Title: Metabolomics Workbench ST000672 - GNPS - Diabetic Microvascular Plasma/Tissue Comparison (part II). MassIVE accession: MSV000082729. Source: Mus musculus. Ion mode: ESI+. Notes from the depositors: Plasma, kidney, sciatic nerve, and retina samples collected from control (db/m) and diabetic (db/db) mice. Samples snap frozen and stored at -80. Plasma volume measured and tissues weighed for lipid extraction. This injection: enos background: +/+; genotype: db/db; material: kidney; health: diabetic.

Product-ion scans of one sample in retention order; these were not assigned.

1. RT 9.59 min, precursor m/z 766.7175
m/z (Th) | RelativeIntensity
:-: | :-:
313.2710 | 6.1
465.3884 | 9.8
466.3945 | 19.0
467.4014 | 33.7
468.4094 | 14.7
469.4119 | 15.7
491.4050 | 12.5
492.4091 | 43.0
493.4174 | 72.8
494.4248 | 41.2
495.4320 | 69.3
496.4420 | 23.3
497.4461 | 23.4
520.4404 | 20.3
521.4495 | 54.5
522.4565 | 35.1
523.4610 | 49.4
525.4744 | 6.6
548.4724 | 14.0
549.4811 | 59.7
550.4888 | 67.9
551.4916 | 100.0
576.5020 | 8.1
577.5089 | 24.9
578.5195 | 8.7
579.5208 | 17.6
605.5375 | 7.8
625.5143 | 10.0

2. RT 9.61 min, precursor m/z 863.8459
m/z (Th) | RelativeIntensity
:-: | :-:
88.1133 | 44.3
89.1164 | 9.6
102.1286 | 3.6
184.0720 | 3.1
519.4428 | 5.3
537.5236 | 3.9
548.4758 | 6.5
549.4874 | 9.0
550.4921 | 18.2
551.4966 | 18.2
552.5056 | 30.3
575.5028 | 9.3
576.5051 | 9.0
578.4985 | 3.0
578.5268 | 3.0
580.5396 | 3.0
590.4781 | 7.2
604.5328 | 4.6
605.5321 | 4.2
605.5531 | 6.3
606.5428 | 10.5
606.5667 | 3.7
758.7363 | 10.7
762.5881 | 11.0
781.6153 | 2.8
846.7218 | 11.8
860.8770 | 3.3
863.8384 | 100.0

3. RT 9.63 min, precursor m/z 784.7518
m/z (Th) | RelativeIntensity
:-: | :-:
184.0734 | 39.9
262.2512 | 2.7
264.2682 | 18.3
439.4169 | 6.2
500.4865 | 2.9
502.4901 | 13.7
599.4982 | 1.6
767.6418 | 2.7
782.0637 | 1.8
784.7499 | 100.0

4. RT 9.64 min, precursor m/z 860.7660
m/z (Th) | RelativeIntensity
:-: | :-:
88.1143 | 42.7
547.4700 | 2.0
549.4857 | 21.9
575.4998 | 2.4
603.5307 | 7.1
843.7037 | 4.8
860.7603 | 100.0

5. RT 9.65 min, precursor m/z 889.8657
m/z (Th) | RelativeIntensity
:-: | :-:
88.1138 | 65.6
89.1171 | 15.6
313.2693 | 5.3
544.4401 | 7.5
550.4881 | 4.9
551.5030 | 18.6
552.5043 | 29.9
563.5359 | 8.1
573.4821 | 5.2
574.4961 | 6.6
575.5027 | 21.7
576.5079 | 29.4
577.5123 | 30.5
578.5168 | 51.5
590.4750 | 6.8
591.4879 | 5.6
592.4932 | 10.2
598.4756 | 5.8
602.5190 | 6.2
616.4995 | 9.2
618.5137 | 5.0
784.7455 | 10.4
788.6141 | 6.5
802.7639 | 10.8
854.7386 | 4.8
872.7013 | 4.8
872.7436 | 14.1
889.8632 | 100.0

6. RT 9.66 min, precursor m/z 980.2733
m/z (Th) | RelativeIntensity
:-: | :-:
207.0314 | 1.2
221.0843 | 3.6
266.9987 | 1.2
281.0495 | 6.7
295.1021 | 1.7
341.0153 | 4.0
355.0696 | 7.0
415.0342 | 2.5
429.0870 | 10.1
503.1038 | 7.6
563.0710 | 0.7
635.4899 | 3.5
637.5189 | 0.7
647.4854 | 1.4
647.5200 | 0.7
655.4690 | 1.0
655.5060 | 1.0
821.6474 | 1.7
822.6537 | 1.2
822.6882 | 0.7
895.6655 | 1.9
895.7269 | 1.4
898.6665 | 2.0
898.6982 | 2.0
922.6801 | 1.3
963.2333 | 1.6
963.7203 | 15.4
980.2685 | 100.0

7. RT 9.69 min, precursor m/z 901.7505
m/z (Th) | RelativeIntensity
:-: | :-:
102.1291 | 100.0
103.1318 | 11.1

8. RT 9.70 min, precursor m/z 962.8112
m/z (Th) | RelativeIntensity
:-: | :-:
88.1139 | 16.4
339.2884 | 0.6
573.4865 | 2.1
601.5179 | 13.8
603.5366 | 0.7
617.5132 | 1.1
623.5006 | 0.6
647.5019 | 0.7
649.5210 | 0.6
651.5222 | 1.2
663.4958 | 1.2
665.5109 | 0.8
927.7205 | 0.7
927.7546 | 1.0
945.7522 | 4.6
959.7188 | 0.8
962.8029 | 100.0

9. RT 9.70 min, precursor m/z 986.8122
m/z (Th) | RelativeIntensity
:-: | :-:
88.1137 | 100.0
621.4917 | 12.5
625.5178 | 4.2
952.8210 | 6.6
968.7773 | 9.3
969.6375 | 7.0
969.7788 | 4.1
983.6542 | 3.7
983.7125 | 4.5

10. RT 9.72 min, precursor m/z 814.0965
m/z (Th) | RelativeIntensity
:-: | :-:
125.0010 | 3.1
184.0723 | 100.0
185.0762 | 3.4
197.0777 | 5.4
198.0836 | 5.3
543.4241 | 4.2
549.4908 | 10.7
628.5305 | 3.2
629.5424 | 3.9
629.5569 | 3.9
796.6121 | 7.1
796.6331 | 5.3
812.0571 | 3.6

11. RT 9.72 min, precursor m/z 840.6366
m/z (Th) | RelativeIntensity
:-: | :-:
293.2259 | 5.1
311.2360 | 9.5
313.2737 | 3.7
495.4391 | 100.0
521.4557 | 3.1
567.4370 | 29.0
573.4861 | 4.6
575.4991 | 7.1
595.4710 | 9.2
623.4996 | 27.8
823.6741 | 18.0

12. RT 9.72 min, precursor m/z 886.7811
m/z (Th) | RelativeIntensity
:-: | :-:
88.1140 | 27.9
571.4686 | 1.2
573.4866 | 2.4
575.5004 | 32.6
577.5156 | 6.9
589.4794 | 1.2
869.7148 | 8.4
883.9421 | 1.1
886.7745 | 100.0

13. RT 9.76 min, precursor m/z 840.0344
m/z (Th) | RelativeIntensity
:-: | :-:
88.1136 | 100.0
89.1161 | 33.5
495.4365 | 41.7
495.4687 | 5.8
523.4559 | 6.0
541.4261 | 12.2
552.5009 | 18.4
567.4288 | 14.5
573.4907 | 12.5
575.5161 | 6.3
580.5511 | 8.4
595.4742 | 36.9
752.5577 | 19.1
823.6789 | 15.0
825.6690 | 7.5

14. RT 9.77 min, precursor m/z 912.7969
m/z (Th) | RelativeIntensity
:-: | :-:
88.1138 | 27.4
551.5000 | 13.4
575.5002 | 1.2
599.5016 | 1.1
601.5147 | 12.7
603.5298 | 3.0
639.4985 | 1.8
877.7303 | 1.5
895.7332 | 5.6
909.8901 | 1.0
912.7886 | 100.0

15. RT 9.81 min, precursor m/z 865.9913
m/z (Th) | RelativeIntensity
:-: | :-:
88.1139 | 100.0
89.1168 | 31.4
116.1417 | 8.1
197.0818 | 7.9
198.0843 | 3.4
262.2582 | 4.7
521.4527 | 25.9
545.4649 | 3.5
549.4770 | 4.7
550.4853 | 3.4
551.5053 | 5.6
552.5034 | 18.9
577.5199 | 9.5
578.4886 | 3.6
578.5300 | 3.0
592.4968 | 4.0
592.5215 | 3.7
593.4511 | 9.5
608.5700 | 3.1
610.5921 | 4.7
623.5040 | 13.2
830.7462 | 5.1
848.7462 | 5.1
849.6777 | 3.7

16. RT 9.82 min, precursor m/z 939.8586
m/z (Th) | RelativeIntensity
:-: | :-:
88.1143 | 100.0
89.1173 | 9.0
313.2766 | 3.4
339.2859 | 3.0
575.5024 | 3.7
576.5062 | 4.9
577.5152 | 62.5
578.5189 | 97.0
602.5222 | 3.4
639.4998 | 3.4
640.4998 | 7.4
665.5089 | 3.5
666.5135 | 8.3
904.7378 | 14.1
922.7496 | 23.1
936.8017 | 6.0

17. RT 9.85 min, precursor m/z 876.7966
m/z (Th) | RelativeIntensity
:-: | :-:
88.1135 | 2.4
102.1286 | 55.7
531.4760 | 4.2
622.4795 | 2.2
859.7134 | 2.1
859.7619 | 2.4
876.7875 | 100.0

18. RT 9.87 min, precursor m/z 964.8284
m/z (Th) | RelativeIntensity
:-: | :-:
88.1139 | 19.5
102.1293 | 1.8
575.4979 | 1.0
601.5212 | 1.1
603.5310 | 11.4
619.5270 | 0.8
623.4987 | 0.6
665.5164 | 1.6
667.5240 | 0.6
691.5274 | 0.6
929.7684 | 0.9
947.7634 | 2.2
961.7238 | 0.9
964.8203 | 100.0

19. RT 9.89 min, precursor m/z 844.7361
m/z (Th) | RelativeIntensity
:-: | :-:
135.1171 | 3.1
219.2105 | 3.1
237.2207 | 8.0
245.2260 | 4.3
263.2362 | 11.8
311.2571 | 10.5
319.2622 | 3.4
337.2728 | 6.3
339.2885 | 3.2
545.4520 | 48.4
547.4674 | 86.4
549.0013 | 3.5
549.4869 | 21.9
571.4683 | 26.1
573.4823 | 100.0
575.0531 | 5.1
575.4963 | 43.4
599.4977 | 55.2
601.5132 | 37.4
809.6967 | 17.7
827.7046 | 79.7
842.0385 | 7.9
844.7314 | 70.0

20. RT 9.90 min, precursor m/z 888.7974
m/z (Th) | RelativeIntensity
:-: | :-:
88.1135 | 50.1
575.4979 | 4.0
577.5163 | 20.3
871.7320 | 4.4
888.7924 | 100.0

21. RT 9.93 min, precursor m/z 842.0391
m/z (Th) | RelativeIntensity
:-: | :-:
88.1136 | 43.6
95.0894 | 3.1
184.0745 | 34.8
189.1684 | 4.4
263.2569 | 20.8
313.2741 | 22.7
521.4420 | 36.6
545.4592 | 15.0
569.4453 | 7.6
569.4595 | 22.9
571.4670 | 15.3
575.4949 | 60.4
577.5136 | 100.0
599.5224 | 7.8
825.6721 | 18.4

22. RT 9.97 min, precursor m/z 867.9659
m/z (Th) | RelativeIntensity
:-: | :-:
88.1128 | 24.2
89.1168 | 11.6
116.1465 | 16.7
262.2513 | 16.3
263.2626 | 5.4
264.2687 | 5.4
311.2276 | 5.9
521.4537 | 20.4
523.4645 | 100.0
552.5096 | 5.2
570.4553 | 5.3
573.4695 | 10.7
578.5269 | 10.7
586.5767 | 13.5
593.5261 | 10.9
594.4565 | 13.6
594.4824 | 5.4
595.4553 | 25.8
595.4781 | 18.5
611.5946 | 41.4
611.6196 | 8.3
613.5998 | 12.4
623.4587 | 5.6
623.5076 | 41.8
850.6813 | 9.8
850.7104 | 19.5
851.6716 | 16.3
851.7396 | 9.8

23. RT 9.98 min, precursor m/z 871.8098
m/z (Th) | RelativeIntensity
:-: | :-:
261.2216 | 6.7
262.2247 | 3.2
263.2367 | 6.6
264.2401 | 3.3
311.2581 | 3.2
337.2728 | 5.5
339.2887 | 3.8
548.4719 | 3.9
571.4678 | 34.7
572.4711 | 48.6
573.4821 | 66.4
574.4856 | 78.2
575.4984 | 33.4
576.5017 | 45.7
597.4842 | 20.1
598.4872 | 35.4
599.4984 | 44.8
600.5012 | 65.2
601.5159 | 27.4
602.5172 | 43.2
836.7150 | 20.7
854.7231 | 100.0
868.9712 | 7.1

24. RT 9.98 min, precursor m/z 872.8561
m/z (Th) | RelativeIntensity
:-: | :-:
261.2210 | 4.1
262.2244 | 3.4
263.2360 | 5.3
264.2405 | 3.2
337.2734 | 3.4
338.2769 | 3.3
339.2855 | 3.7
571.4695 | 12.7
572.4725 | 38.6
573.4803 | 75.8
574.4869 | 86.3
575.4919 | 98.0
576.5030 | 38.9
577.5068 | 41.6
597.4852 | 6.2
598.4889 | 22.6
599.4954 | 45.7
600.5032 | 55.2
601.5081 | 77.3
602.5190 | 29.6
603.5224 | 37.0
837.7195 | 17.0
854.7258 | 3.3
855.7291 | 100.0
869.9701 | 6.5

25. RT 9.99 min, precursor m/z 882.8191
m/z (Th) | RelativeIntensity
:-: | :-:
197.0811 | 10.4
262.2519 | 12.9
299.2385 | 7.9
311.2593 | 6.2
313.2711 | 10.2
535.4680 | 11.7
537.4829 | 18.7
549.4848 | 100.0
561.4837 | 91.0
563.5004 | 25.5
573.4873 | 5.6
575.5025 | 16.4
577.5164 | 7.1
583.4702 | 21.0
584.5735 | 14.0
585.4831 | 22.6
587.5021 | 5.3
589.5194 | 5.7
597.4852 | 14.3
599.4973 | 7.3
601.5181 | 8.2
609.4828 | 50.0
611.5009 | 51.4
623.4998 | 29.0
637.5176 | 7.8
847.7120 | 8.2
864.8094 | 80.9
865.7189 | 86.1

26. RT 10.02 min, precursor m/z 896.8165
m/z (Th) | RelativeIntensity
:-: | :-:
245.2259 | 4.4
261.2207 | 9.7
263.2361 | 10.5
317.2469 | 3.7
319.2625 | 3.8
337.2727 | 10.3
339.2886 | 5.2
525.4636 | 4.2
549.4846 | 5.9
550.4882 | 13.7
551.4912 | 12.4
573.4838 | 12.7
575.4996 | 8.3
597.4816 | 54.0
599.4972 | 99.0
600.5255 | 3.8
600.9138 | 3.9
601.1020 | 6.4
601.5104 | 50.5
603.5276 | 4.2
617.5103 | 4.1
623.4952 | 8.4
624.5027 | 3.1
625.5125 | 19.0
767.6182 | 3.2
861.7255 | 20.3
879.7338 | 100.0
893.9024 | 7.4

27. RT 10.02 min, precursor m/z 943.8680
m/z (Th) | RelativeIntensity
:-: | :-:
88.1133 | 100.0
89.1169 | 10.8
102.1283 | 26.4
601.5179 | 7.2
602.5217 | 17.0
603.5214 | 4.0
604.5314 | 9.5
644.5293 | 6.0
646.5582 | 3.3
940.8256 | 4.5

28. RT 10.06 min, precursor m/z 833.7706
m/z (Th) | RelativeIntensity
:-: | :-:
533.4542 | 18.6
534.4589 | 33.5
535.4734 | 25.4
536.4752 | 48.4
537.4890 | 25.1
538.4891 | 42.6
546.4623 | 13.6
547.4683 | 16.1
548.4719 | 31.2
549.4879 | 13.6
550.4884 | 16.2
559.4703 | 34.2
560.4727 | 79.6
561.4855 | 26.4
562.4906 | 51.3
563.5005 | 19.6
564.5054 | 33.2
573.4846 | 21.6
574.4872 | 61.0
575.5024 | 38.5
576.5052 | 100.0
578.5166 | 15.3
589.5134 | 9.0
590.5224 | 17.0
604.5357 | 15.3
798.7065 | 13.7
815.8064 | 9.0
816.7123 | 33.6

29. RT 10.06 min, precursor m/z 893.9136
m/z (Th) | RelativeIntensity
:-: | :-:
88.1134 | 100.0
89.1166 | 27.3
116.1435 | 5.9
184.0726 | 3.6
262.2522 | 5.1
548.5156 | 3.2
549.4872 | 3.8
561.4832 | 4.3
578.5109 | 7.5
587.4973 | 5.9
589.5061 | 3.3
610.5963 | 4.5
611.5827 | 5.0
613.5942 | 3.6
620.5359 | 6.9
792.5853 | 3.2
806.5436 | 9.7
806.5767 | 7.8
858.7483 | 3.6
876.7459 | 5.7
890.9476 | 4.8

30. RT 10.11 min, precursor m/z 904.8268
m/z (Th) | RelativeIntensity
:-: | :-:
88.1133 | 1.8
102.1287 | 46.1
558.4918 | 1.6
559.5047 | 16.1
607.5077 | 2.5
609.5217 | 2.3
624.5123 | 1.6
887.7428 | 6.5
901.9329 | 1.7
904.8206 | 100.0

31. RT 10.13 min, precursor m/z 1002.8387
m/z (Th) | RelativeIntensity
:-: | :-:
74.1006 | 1.8
102.1282 | 1.1
172.1171 | 0.9
200.2388 | 1.5
627.5306 | 1.8
627.5543 | 5.3
651.5457 | 3.6
653.5323 | 3.6
1002.8453 | 100.0

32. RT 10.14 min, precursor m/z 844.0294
m/z (Th) | RelativeIntensity
:-: | :-:
149.1317 | 5.5
184.0735 | 100.0
263.2543 | 14.7
577.5187 | 43.5

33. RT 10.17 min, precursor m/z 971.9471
m/z (Th) | RelativeIntensity
:-: | :-:
88.1138 | 61.5
89.1156 | 13.4
116.1441 | 100.0
117.1482 | 15.8
573.4945 | 3.1
584.5577 | 3.6
626.5275 | 3.8
866.8248 | 17.5
884.8072 | 3.2
968.7435 | 6.7
968.8021 | 7.0

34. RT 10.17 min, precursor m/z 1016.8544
m/z (Th) | RelativeIntensity
:-: | :-:
88.1139 | 10.0
100.1077 | 0.7
719.6190 | 1.8
956.7143 | 4.1
999.6681 | 10.9
1016.8641 | 100.0

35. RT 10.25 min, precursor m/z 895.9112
m/z (Th) | RelativeIntensity
:-: | :-:
88.1133 | 100.0
89.1173 | 31.0
116.1445 | 14.1
184.0768 | 4.5
262.2528 | 7.0
264.2609 | 5.1
311.2398 | 5.4
547.4983 | 7.8
548.5154 | 7.7
549.4929 | 29.0
550.4969 | 33.1
551.5003 | 71.0
552.5053 | 6.3
597.4949 | 5.1
598.4873 | 10.9
600.5043 | 6.6
613.6005 | 5.9
614.6035 | 4.9
622.4869 | 11.1
623.5045 | 43.7
624.5028 | 9.4
639.5119 | 4.4
808.5789 | 21.2
878.7534 | 28.0
879.7434 | 16.5
881.7632 | 5.2
892.8676 | 4.7
892.9952 | 4.9

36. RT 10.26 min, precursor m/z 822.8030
m/z (Th) | RelativeIntensity
:-: | :-:
237.2215 | 3.2
239.2370 | 6.4
313.2740 | 4.3
521.4554 | 4.4
523.4688 | 70.5
547.7385 | 3.0
549.4845 | 100.0
550.4684 | 3.1
551.0226 | 5.5
551.3748 | 18.2
551.5001 | 84.2
577.5154 | 65.2
805.7252 | 8.8
820.1267 | 4.3

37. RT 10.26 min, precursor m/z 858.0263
m/z (Th) | RelativeIntensity
:-: | :-:
313.2700 | 22.5
509.4842 | 24.3
510.5001 | 22.8
511.4949 | 20.3
523.4669 | 53.4
527.4629 | 9.2
537.5134 | 9.9
545.4815 | 11.3
549.4861 | 70.9
551.5017 | 61.1
559.5087 | 21.8
560.5162 | 36.9
561.5083 | 20.6
562.5257 | 23.7
575.5039 | 77.0
577.5142 | 100.0
585.5175 | 13.0
586.5181 | 23.4
598.4692 | 10.5
598.5026 | 10.5
601.5157 | 98.2
603.5336 | 27.8
612.5188 | 15.9
839.7211 | 14.7
839.7560 | 32.4
840.7167 | 11.6
840.7484 | 48.1
855.0084 | 10.2

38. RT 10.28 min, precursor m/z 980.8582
m/z (Th) | RelativeIntensity
:-: | :-:
74.0977 | 0.8
88.1143 | 1.8
100.1124 | 4.3
102.1290 | 2.7
355.0672 | 1.1
429.0843 | 0.9
503.1244 | 1.7
504.1008 | 0.7
621.4586 | 0.7
633.5182 | 0.8
635.5377 | 19.8
635.5790 | 3.6
695.5061 | 1.8
927.7835 | 1.7
945.8103 | 1.2
963.7292 | 1.6
963.7787 | 2.0
963.8213 | 0.9
977.6455 | 0.7
980.8523 | 100.0

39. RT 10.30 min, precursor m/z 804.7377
m/z (Th) | RelativeIntensity
:-: | :-:
184.0770 | 2.3
337.2615 | 2.3
505.4521 | 9.5
507.4725 | 25.8
509.4869 | 28.9
519.4464 | 5.8
531.4747 | 54.3
531.7900 | 2.0
533.4937 | 36.3
535.5030 | 42.7
537.5303 | 16.4
545.4504 | 19.7
545.4739 | 7.7
547.4677 | 8.6
549.4888 | 2.0
559.5056 | 20.0
561.5229 | 52.8
563.5383 | 22.5
573.4775 | 6.4
703.5693 | 3.0
769.6884 | 3.1
787.7070 | 28.7
787.7604 | 5.4
804.7397 | 100.0

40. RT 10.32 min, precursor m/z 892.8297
m/z (Th) | RelativeIntensity
:-: | :-:
88.1138 | 26.3
547.5056 | 12.7
595.5019 | 2.9
647.5146 | 0.9
875.7551 | 2.9
892.8249 | 100.0

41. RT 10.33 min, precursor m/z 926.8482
m/z (Th) | RelativeIntensity
:-: | :-:
203.1790 | 3.9
287.2350 | 3.5
288.2387 | 3.9
313.2552 | 7.9
314.2582 | 9.2
339.2903 | 8.0
340.2902 | 7.0
577.5116 | 19.4
578.5189 | 45.1
579.5226 | 40.6
599.4966 | 6.1
601.5150 | 16.8
602.5204 | 4.4
603.5303 | 27.3
604.5345 | 48.1
605.5381 | 50.3
624.5063 | 4.5
625.5131 | 23.7
626.5203 | 57.1
627.5241 | 88.6
628.5345 | 5.2
629.5468 | 32.5
651.5308 | 8.8
652.5357 | 32.7
653.5380 | 47.3
655.5496 | 3.1
891.7682 | 7.9
909.7784 | 100.0

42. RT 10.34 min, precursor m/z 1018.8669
m/z (Th) | RelativeIntensity
:-: | :-:
88.1135 | 11.4
549.4838 | 1.4
551.5039 | 2.8
1000.6777 | 2.9
1001.6378 | 1.0
1001.6903 | 29.0
1018.8749 | 100.0

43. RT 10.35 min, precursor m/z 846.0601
m/z (Th) | RelativeIntensity
:-: | :-:
184.0672 | 45.8
548.4708 | 100.0
549.4921 | 31.6
574.4965 | 21.6
575.4899 | 75.5
758.5691 | 24.8

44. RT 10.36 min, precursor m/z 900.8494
m/z (Th) | RelativeIntensity
:-: | :-:
263.2364 | 6.3
265.2518 | 6.2
339.2888 | 7.8
573.4834 | 3.2
575.4997 | 5.5
599.4987 | 4.4
601.5128 | 100.0
603.1210 | 4.2
603.5268 | 86.0
627.5286 | 3.5
629.5450 | 6.4
865.7573 | 8.1
883.7655 | 49.4
897.9167 | 5.0

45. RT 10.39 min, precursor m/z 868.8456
m/z (Th) | RelativeIntensity
:-: | :-:
262.2520 | 11.8
264.2686 | 2.1
311.2371 | 1.3
392.3887 | 1.4
518.5032 | 0.7
521.4913 | 1.0
523.5043 | 17.7
535.5063 | 1.6
547.4968 | 0.7
549.4934 | 0.6
549.5138 | 0.7
549.5378 | 0.7
563.5312 | 0.8
569.4893 | 0.6
581.5037 | 1.0
583.5154 | 0.6
586.5967 | 1.0
595.5030 | 3.3
597.5115 | 1.0
609.4749 | 0.6
609.5059 | 2.3
609.5441 | 0.6
611.5436 | 1.3
612.6036 | 12.5
614.6211 | 3.4
851.7039 | 0.8
851.7433 | 3.9
868.8384 | 100.0

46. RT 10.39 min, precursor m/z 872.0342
m/z (Th) | RelativeIntensity
:-: | :-:
262.2490 | 25.3
263.2624 | 4.2
264.2647 | 33.9
524.5257 | 47.8
525.5121 | 17.9
571.4581 | 18.7
572.4725 | 56.1
573.5005 | 40.6
574.4850 | 100.0
574.5191 | 18.8
576.4959 | 53.2
598.5082 | 12.8
599.4892 | 12.8
600.5035 | 83.1
601.5229 | 12.8
784.5833 | 21.9
854.7176 | 15.3
854.7552 | 53.4

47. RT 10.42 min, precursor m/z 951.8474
m/z (Th) | RelativeIntensity
:-: | :-:
311.2361 | 6.1
312.2406 | 4.2
313.2525 | 9.0
314.2578 | 5.0
339.2889 | 6.5
341.3046 | 4.4
577.5157 | 7.1
578.5201 | 11.3
603.5316 | 41.4
604.5350 | 68.0
605.5475 | 50.2
606.5507 | 82.0
624.5039 | 7.3
628.5362 | 5.6
629.5471 | 11.7
630.5499 | 26.2
632.5643 | 7.6
649.5120 | 25.8
650.5186 | 52.5
651.5314 | 38.2
652.5339 | 83.0
653.5480 | 15.7
654.5508 | 33.3
677.5453 | 4.5
678.5504 | 12.5
916.7830 | 5.7
934.7883 | 100.0
948.7684 | 6.9

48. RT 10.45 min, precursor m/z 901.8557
m/z (Th) | RelativeIntensity
:-: | :-:
263.2364 | 5.3
265.2520 | 4.2
289.2520 | 3.2
339.2882 | 5.0
340.2919 | 3.1
552.5034 | 3.7
574.4872 | 4.0
575.4989 | 4.4
576.5031 | 7.6
577.5155 | 19.3
578.5187 | 30.4
599.4991 | 31.2
600.5023 | 50.7
601.5135 | 74.3
602.5168 | 100.0
603.5296 | 64.7
604.5323 | 83.7
605.5475 | 7.7
606.5478 | 15.3
627.5302 | 15.2
628.5339 | 32.6
629.5472 | 3.5
630.5502 | 7.9
866.7620 | 15.2
884.7706 | 79.3
898.9209 | 6.7

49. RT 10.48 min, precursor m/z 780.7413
m/z (Th) | RelativeIntensity
:-: | :-:
507.4739 | 100.0
509.4924 | 30.9
521.4557 | 22.5
535.5063 | 28.4
537.5219 | 80.9
549.4860 | 4.7
563.5331 | 4.6
565.5711 | 3.8
763.7144 | 14.9
780.7407 | 48.0

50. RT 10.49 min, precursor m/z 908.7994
m/z (Th) | RelativeIntensity
:-: | :-:
313.2521 | 6.1
561.5214 | 100.0
563.5368 | 39.2
609.5220 | 11.3
611.5362 | 62.2
649.5162 | 34.9
651.5342 | 3.8
891.7746 | 62.8
908.7976 | 83.5

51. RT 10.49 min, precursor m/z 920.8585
m/z (Th) | RelativeIntensity
:-: | :-:
88.1137 | 60.3
575.5359 | 10.5
903.7759 | 2.6
917.9155 | 2.4
920.8555 | 100.0
